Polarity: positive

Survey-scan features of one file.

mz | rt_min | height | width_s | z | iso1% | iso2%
565.142 | 3.90 | 4.1e3 | 3 | - | - | -
566.152 | 3.90 | 1.3e3 | 3 | 1 | 25 | -
547.138 | 3.90 | 1.3e2 | 3 | - | - | -
612.156 | 3.93 | 2.1e3 | 3 | 1 | 25 | -
664.064 | 3.93 | 1.6e2 | 3 | - | - | -
610.142 | 3.93 | 1.6e2 | 4 | - | - | -
643.146 | 3.93 | 1.5e2 | 3 | - | - | -
665.068 | 3.93 | 1.2e2 | 4 | - | - | -
610.148 | 3.94 | 1.9e2 | 3 | - | - | -
449.104 | 3.94 | 1.7e2 | 3 | - | - | -
633.137 | 3.94 | 9.6e1 | 4 | - | - | -
245.183 | 4.06 | 1.3e2 | 4 | - | - | -
566.149 | 4.07 | 2.7e3 | 4 | 1 | 25 | 5
1129.303 | 4.07 | 1.3e2 | 3 | 1 | 71 | -
587.130 | 4.07 | 1.2e2 | 4 | - | - | -
245.188 | 4.07 | 1.0e2 | 5 | - | - | -
618.067 | 4.07 | 9.0e1 | 4 | - | - | -
1182.209 | 4.07 | 8.5e1 | 3 | - | - | -
547.138 | 4.08 | 2.8e2 | 3 | 1 | 30 | -
340.070 | 4.10 | 5.3e2 | 3 | - | - | -
730.040 | 4.10 | 1.3e2 | 3 | - | - | -
341.079 | 4.10 | 1.2e2 | 3 | - | - | -
437.988 | 4.10 | 9.6e1 | 3 | - | - | -
611.152 | 4.11 | 9.5e1 | 3 | - | - | -
449.097 | 4.13 | 1.5e3 | 3 | - | - | -
450.108 | 4.13 | 4.1e2 | 4 | 1 | 21 | -
448.097 | 4.13 | 8.5e1 | 3 | - | - | -
566.150 | 4.17 | 1.8e3 | 4 | 1 | 24 | -
547.135 | 4.17 | 2.3e2 | 4 | - | - | -
587.130 | 4.17 | 1.2e2 | 4 | 1 | 31 | -
597.173 | 4.23 | 7.8e1 | 4 | - | - | -
236.179 | 4.26 | 3.5e2 | 3 | - | - | -
596.161 | 4.30 | 2.5e3 | 4 | 1 | 24 | 6
433.108 | 4.30 | 3.1e2 | 4 | 1 | 22 | -
648.073 | 4.30 | 2.0e2 | 3 | - | - | -
617.138 | 4.30 | 1.7e2 | 4 | 1 | 29 | -
649.074 | 4.30 | 1.3e2 | 4 | - | - | -
1242.223 | 4.30 | 1.1e2 | 3 | 1 | 89 | 44
480.217 | 4.35 | 2.9e2 | 3 | - | - | -
158.960 | 4.37 | 1.0e2 | 38 | - | - | -
757.187 | 4.40 | 3.9e3 | 3 | 1 | 35 | -
565.152 | 4.40 | 1.7e2 | 4 | - | - | -
179.066 | 4.40 | 8.5e1 | 3 | - | - | -
760.193 | 4.41 | 9.4e1 | 3 | - | - | -
482.233 | 4.42 | 2.8e2 | 3 | - | - | -
787.199 | 4.43 | 3.0e3 | 3 | 1 | 36 | 12
626.172 | 4.43 | 2.3e3 | 3 | 1 | 27 | -
647.151 | 4.43 | 1.1e2 | 4 | - | - | -
679.090 | 4.43 | 1.1e2 | 3 | 1 | 37 | -
463.123 | 4.44 | 1.1e2 | 3 | - | - | -
480.218 | 4.46 | 2.6e2 | 3 | 1 | 27 | -
535.139 | 4.46 | 1.9e2 | 3 | - | - | -
482.233 | 4.51 | 2.2e2 | 4 | - | - | -
483.229 | 4.51 | 8.1e1 | 3 | - | - | -
683.139 | 4.54 | 2.0e2 | 3 | 1 | 39 | -
595.162 | 4.55 | 1.4e2 | 6 | 1 | 36 | -
433.110 | 4.57 | 3.2e2 | 3 | 1 | 24 | -
757.192 | 4.58 | 1.6e2 | 3 | 1 | 33 | -
787.199 | 4.60 | 8.3e1 | 2 | - | - | -
347.166 | 4.64 | 1.1e2 | 3 | - | - | -
503.187 | 4.67 | 3.4e2 | 3 | - | - | -
757.185 | 4.67 | 2.5e2 | 3 | 1 | 36 | -
757.193 | 4.68 | 2.1e2 | 3 | 1 | 42 | -
147.042 | 4.69 | 1.8e2 | 4 | - | - | -
449.104 | 4.74 | 1.7e2 | 3 | - | - | -
339.071 | 4.76 | 1.1e2 | 4 | - | - | -
147.043 | 4.85 | 9.9e1 | 5 | 1 | 14 | -
801.216 | 4.86 | 4.1e3 | 3 | 1 | 37 | 11
741.195 | 4.87 | 4.4e3 | 3 | 1 | 35 | 9
331.077 | 4.88 | 4.6e2 | 3 | - | - | -
493.128 | 4.88 | 4.2e2 | 3 | - | - | -
771.197 | 4.89 | 7.8e3 | 4 | 1 | 31 | 9
793.184 | 4.89 | 1.0e2 | 5 | - | - | -
825.128 | 4.89 | 8.1e1 | 5 | - | - | -
656.194 | 4.91 | 7.7e1 | 4 | - | - | -
655.178 | 4.92 | 2.7e2 | 3 | - | - | -
347.074 | 4.92 | 8.9e1 | 3 | - | - | -
515.148 | 4.96 | 1.6e2 | 3 | 1 | 28 | -
639.184 | 5.05 | 1.0e3 | 3 | 1 | 32 | -
577.149 | 5.11 | 3.9e2 | 3 | 1 | 34 | -
625.171 | 5.12 | 2.0e2 | 4 | - | - | -
742.195 | 5.13 | 2.0e2 | 4 | 1 | 32 | -
771.203 | 5.18 | 3.1e2 | 4 | 1 | 40 | -
353.083 | 5.24 | 2.5e2 | 4 | - | - | -
493.117 | 5.30 | 3.7e3 | 4 | 1 | 31 | -
985.250 | 5.30 | 6.3e2 | 3 | 1 | 48 | 19
492.124 | 5.30 | 1.2e2 | 4 | - | - | -
1038.161 | 5.30 | 1.1e2 | 4 | 1 | 72 | -
331.079 | 5.31 | 8.5e1 | 4 | - | - | -
214.178 | 5.33 | 1.3e2 | 3 | - | - | -
463.117 | 5.34 | 2.4e2 | 3 | - | - | -
493.128 | 5.52 | 4.5e2 | 4 | 1 | 23 | -
745.190 | 5.53 | 9.1e1 | 3 | - | - | -
719.210 | 5.54 | 4.4e2 | 4 | 1 | 37 | -
515.145 | 5.54 | 1.6e2 | 4 | 1 | 31 | -
759.198 | 5.54 | 8.8e1 | 3 | - | - | -
754.247 | 5.54 | 8.3e1 | 4 | - | - | -
689.198 | 5.55 | 3.6e2 | 4 | 1 | 39 | -
158.960 | 5.63 | 1.3e2 | 80 | - | - | -
659.193 | 5.65 | 8.1e1 | 4 | 1 | 50 | -
